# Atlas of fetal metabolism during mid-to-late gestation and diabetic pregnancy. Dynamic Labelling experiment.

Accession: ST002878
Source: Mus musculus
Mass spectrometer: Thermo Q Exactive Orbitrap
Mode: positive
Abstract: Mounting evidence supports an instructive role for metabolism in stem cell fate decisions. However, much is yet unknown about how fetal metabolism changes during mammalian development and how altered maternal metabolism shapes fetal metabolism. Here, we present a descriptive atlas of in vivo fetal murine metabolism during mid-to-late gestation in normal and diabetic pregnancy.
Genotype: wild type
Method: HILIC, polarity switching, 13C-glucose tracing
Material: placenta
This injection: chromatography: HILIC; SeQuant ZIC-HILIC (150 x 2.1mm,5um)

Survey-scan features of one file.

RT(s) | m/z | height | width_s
872 | 144.1128 | 7.0e4 | 24
872 | 190.1312 | 4.1e4 | 24
872 | 211.1161 | 2.6e4 | 20
872 | 400.2214 | 1.6e4 | 24
872 | 122.0711 | 9.7e3 | 40
872 | 233.0973 | 8.9e3 | 20
872 | 253.1656 | 4.0e3 | 31
872 | 96.0891 | 3.5e3 | 88
872 | 137.0706 | 3.1e3 | 102
872 | 141.1019 | 2.8e3 | 51
872 | 113.1184 | 2.4e3 | 41
875 | 251.1591 | 2.0e4 | 27
875 | 189.1270 | 1.9e4 | 20
875 | 257.1793 | 1.1e4 | 24
875 | 382.8750 | 6.6e3 | 178
875 | 134.1173 | 5.8e3 | 31
875 | 209.0593 | 3.4e3 | 78
875 | 246.9209 | 2.8e3 | 118
875 | 151.0750 | 2.5e3 | 24
875 | 101.0792 | 2.4e3 | 37
878 | 265.1106 | 1.3e4 | 47
878 | 112.1081 | 7.5e3 | 163
878 | 140.9587 | 6.1e3 | 176
878 | 156.1492 | 2.7e3 | 47
878 | 102.1279 | 2.7e3 | 88
878 | 139.0862 | 2.5e3 | 37
882 | 111.0918 | 2.7e3 | 169
882 | 294.2050 | 2.6e3 | 17
882 | 105.0700 | 2.4e3 | 81
882 | 255.2306 | 2.3e3 | 20
885 | 193.1581 | 3.6e3 | 156
885 | 212.1636 | 3.3e3 | 132
885 | 140.1066 | 2.9e3 | 163
885 | 452.3194 | 2.7e3 | 118
888 | 121.9660 | 4.4e3 | 298
888 | 171.1007 | 3.3e3 | 27
888 | 97.0762 | 2.7e3 | 44
892 | 252.1622 | 2.0e4 | 30
892 | 192.1224 | 9.5e3 | 27
892 | 113.0961 | 3.4e3 | 33
892 | 142.0260 | 2.8e3 | 37
898 | 72.0813 | 3.6e4 | 403
898 | 243.9356 | 2.6e3 | 54
902 | 212.1110 | 6.4e3 | 94
902 | 164.1277 | 5.7e3 | 30
902 | 155.0811 | 2.8e3 | 112
902 | 199.1316 | 2.7e3 | 17
902 | 98.0715 | 2.5e3 | 37
905 | 113.1091 | 3.4e3 | 231
905 | 126.0541 | 3.1e3 | 78
905 | 215.0155 | 2.9e3 | 34
905 | 151.0861 | 2.4e3 | 24
905 | 356.8541 | 1.9e3 | 30
908 | 96.0446 | 3.2e3 | 172
908 | 161.1361 | 2.8e3 | 105
908 | 151.0750 | 2.5e3 | 24
908 | 85.0651 | 1.9e3 | 30
912 | 212.1267 | 4.1e3 | 47
912 | 366.8714 | 4.0e3 | 153
912 | 165.0906 | 3.2e3 | 40
912 | 171.1007 | 2.9e3 | 20
912 | 262.1426 | 2.7e3 | 61
912 | 291.1690 | 2.5e3 | 138
915 | 112.1088 | 6.9e3 | 95
915 | 159.1488 | 2.5e3 | 40
915 | 254.0625 | 2.3e3 | 30
919 | 476.8497 | 3.9e3 | 142
919 | 212.1180 | 2.9e3 | 44
919 | 299.2568 | 2.7e3 | 149
919 | 406.2207 | 2.3e3 | 27
919 | 182.1171 | 2.1e3 | 34
922 | 244.9318 | 1.0e4 | 344
922 | 211.1687 | 4.2e3 | 475
922 | 544.8033 | 3.2e3 | 78
922 | 663.9641 | 2.6e3 | 41
922 | 168.1014 | 2.5e3 | 41
922 | 294.2052 | 2.4e3 | 30
925 | 173.1362 | 4.3e3 | 360
925 | 133.0856 | 3.1e3 | 212
929 | 163.1154 | 3.9e3 | 318
929 | 115.9640 | 3.7e3 | 291
929 | 230.9157 | 3.4e3 | 75
929 | 199.1434 | 2.5e3 | 47
932 | 158.6204 | 4.0e3 | 20
932 | 193.0016 | 3.5e3 | 234
932 | 440.8360 | 2.8e3 | 24
932 | 426.8382 | 2.6e3 | 30
936 | 194.1383 | 3.0e4 | 30
936 | 112.1162 | 6.6e3 | 161
936 | 145.0967 | 2.6e3 | 44
939 | 422.8367 | 3.0e3 | 41
939 | 253.1786 | 2.3e3 | 64
939 | 121.0271 | 2.1e3 | 48
939 | 356.8903 | 2.1e3 | 34
942 | 382.8442 | 2.9e3 | 65
946 | 171.1003 | 2.6e3 | 20
949 | 114.1187 | 3.1e3 | 121
952 | 151.0862 | 2.8e3 | 48
952 | 212.0724 | 2.8e3 | 20
959 | 102.1279 | 2.8e3 | 118
959 | 108.0445 | 2.4e3 | 31
963 | 177.1017 | 1.5e4 | 68
963 | 422.8629 | 9.9e3 | 521
963 | 406.2010 | 4.7e3 | 406
963 | 238.1791 | 4.3e3 | 251
963 | 113.0961 | 3.1e3 | 68
963 | 332.1840 | 3.0e3 | 132
963 | 153.1018 | 2.8e3 | 98
963 | 215.0155 | 2.6e3 | 45
963 | 137.0648 | 2.5e3 | 95
963 | 537.1629 | 2.5e3 | 27
963 | 168.1015 | 2.4e3 | 24
963 | 97.0762 | 2.4e3 | 44
963 | 271.2255 | 2.3e3 | 44
963 | 112.1173 | 2.3e3 | 21
966 | 316.1869 | 4.6e3 | 354
966 | 252.1433 | 3.1e3 | 139
966 | 312.9432 | 2.6e3 | 21
970 | 126.0544 | 3.0e3 | 68
970 | 298.9218 | 2.8e3 | 41
973 | 161.0786 | 1.9e4 | 71
973 | 209.0592 | 3.0e3 | 38
977 | 502.8025 | 2.5e3 | 48
980 | 105.0699 | 2.2e3 | 27
983 | 460.8211 | 5.4e3 | 400
983 | 200.1276 | 2.7e3 | 165
983 | 253.1788 | 2.3e3 | 67
987 | 212.0718 | 3.0e3 | 44
987 | 370.1842 | 2.7e3 | 50
987 | 213.1838 | 2.6e3 | 31
987 | 203.0521 | 2.4e3 | 30
987 | 81.0451 | 2.1e3 | 58
990 | 100.1122 | 4.0e4 | 68
990 | 83.0859 | 5.7e3 | 87
990 | 496.8680 | 4.4e3 | 484
990 | 542.8129 | 3.9e3 | 310
990 | 439.8389 | 3.7e3 | 310
990 | 244.9444 | 2.8e3 | 122
990 | 394.8883 | 2.1e3 | 20
994 | 144.6048 | 4.2e3 | 14
994 | 183.1376 | 3.1e3 | 156
994 | 290.9167 | 2.6e3 | 20
994 | 171.1200 | 2.5e3 | 67
1000 | 161.1361 | 3.4e3 | 110
1000 | 392.2857 | 2.5e3 | 37
1004 | 139.0862 | 2.4e3 | 41
1004 | 213.1093 | 2.1e3 | 27
1007 | 136.1117 | 2.5e3 | 27
1007 | 414.8756 | 2.4e3 | 20
1007 | 264.1582 | 2.4e3 | 112
1010 | 123.0551 | 3.4e4 | 63
1010 | 195.1376 | 3.0e3 | 171
1014 | 255.0965 | 1.1e4 | 43
1014 | 112.1081 | 6.0e3 | 250
1014 | 212.0615 | 4.4e3 | 91
1014 | 126.0542 | 3.4e3 | 27
1014 | 709.9301 | 3.4e3 | 40
1014 | 262.1427 | 2.7e3 | 81
1014 | 129.1272 | 2.5e3 | 44
1017 | 119.0395 | 5.3e4 | 125
1017 | 482.8463 | 3.4e3 | 44
1020 | 206.0888 | 3.7e3 | 373
1020 | 187.0961 | 3.0e3 | 33
1024 | 354.9085 | 2.9e3 | 74
1024 | 454.8128 | 2.7e3 | 23
1027 | 354.2088 | 3.5e3 | 313
1027 | 101.0792 | 2.9e3 | 83
1027 | 224.1271 | 2.6e3 | 43
1027 | 141.0542 | 2.5e3 | 27
1027 | 182.1171 | 2.0e3 | 33
1030 | 197.1166 | 2.8e3 | 83
1030 | 170.0808 | 2.7e3 | 40
1034 | 193.1581 | 2.7e3 | 23
1034 | 160.9010 | 2.4e3 | 43
1037 | 110.0965 | 3.0e3 | 76
1037 | 140.1066 | 3.0e3 | 33
1040 | 102.0131 | 5.0e4 | 162
1040 | 438.8395 | 1.6e4 | 501
1040 | 352.9361 | 3.4e3 | 60
1040 | 151.0862 | 3.0e3 | 109
1040 | 313.9406 | 2.5e3 | 92
1043 | 410.0164 | 2.6e3 | 46
1043 | 227.2000 | 2.4e3 | 53
1047 | 234.0885 | 3.7e3 | 235
1047 | 158.0960 | 3.2e3 | 63
1047 | 313.9325 | 3.2e3 | 106
1047 | 215.0156 | 3.0e3 | 33
1050 | 119.0395 | 6.4e4 | 33
1050 | 206.0663 | 2.9e3 | 108
1050 | 232.0397 | 2.8e3 | 56
1050 | 191.1635 | 2.5e3 | 33
1050 | 213.1103 | 2.5e3 | 63
1050 | 213.1840 | 2.5e3 | 17
1050 | 252.1433 | 2.4e3 | 30
1053 | 98.0715 | 2.7e3 | 124
1053 | 253.1787 | 2.6e3 | 59
1057 | 569.9535 | 3.0e3 | 20
1057 | 687.9237 | 2.7e3 | 63
1060 | 177.1270 | 3.3e3 | 290
1060 | 476.8358 | 3.3e3 | 33
